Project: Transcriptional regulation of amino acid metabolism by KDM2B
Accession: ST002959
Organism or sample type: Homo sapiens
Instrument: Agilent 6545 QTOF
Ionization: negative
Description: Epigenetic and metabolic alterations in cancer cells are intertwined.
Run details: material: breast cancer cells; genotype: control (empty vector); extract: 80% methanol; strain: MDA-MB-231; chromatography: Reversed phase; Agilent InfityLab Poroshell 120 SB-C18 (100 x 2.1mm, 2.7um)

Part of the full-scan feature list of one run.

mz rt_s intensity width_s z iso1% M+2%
503.1312 997 6.0e4 6 - - -
144.9907 998 9.2e4 4 - - -
161.0231 999 4.9e4 27 - - -
371.2438 1000 4.2e4 5 - - -
451.0024 1000 3.8e4 16 - - -
537.3900 1001 3.6e4 8 - - -
145.0280 1002 9.9e4 15 - - -
146.0109 1002 5.1e4 205 - - -
257.1759 1002 8.0e4 4 - - -
180.9879 1002 6.3e4 9 - - -
243.1963 1004 1.6e5 4 1 16 -
538.3156 1005 1.2e5 10 - - -
136.9902 1006 1.3e5 4 - - -
129.0197 1006 6.2e4 146 - - -
288.0770 1006 5.4e4 5 - - -
315.2535 1007 2.1e5 5 1 19 -
285.2436 1007 9.2e4 4 1 19 -
279.1635 1007 7.7e4 8 1 17 -
451.0382 1007 4.1e4 3 - - -
269.0059 1007 3.9e4 48 - - -
416.9997 1008 3.6e4 23 - - -
188.9323 1010 3.9e4 9 - - -
249.1492 1011 1.0e5 3 - - -
180.9880 1011 5.5e4 6 - - -
416.3385 1012 4.9e4 4 - - -
291.0070 1013 1.4e5 29 - - -
588.2981 1014 4.4e4 7 1 39 -
539.3183 1014 3.7e4 8 - - -
538.3156 1015 8.1e4 10 - - -
247.0585 1018 1.8e5 3 - - -
160.9753 1018 3.8e4 6 - - -
313.2381 1019 2.4e5 4 1 21 -
500.2776 1019 1.4e5 4 1 33 -
343.2491 1019 4.9e4 8 - - -
423.3265 1020 4.7e4 6 1 29 -
588.3307 1020 9.0e4 4 1 31 -
283.2277 1020 4.8e4 4 - - -
188.9323 1021 4.2e4 5 - - -
283.0006 1021 3.9e4 164 - - -
337.1992 1022 5.1e4 4 - - -
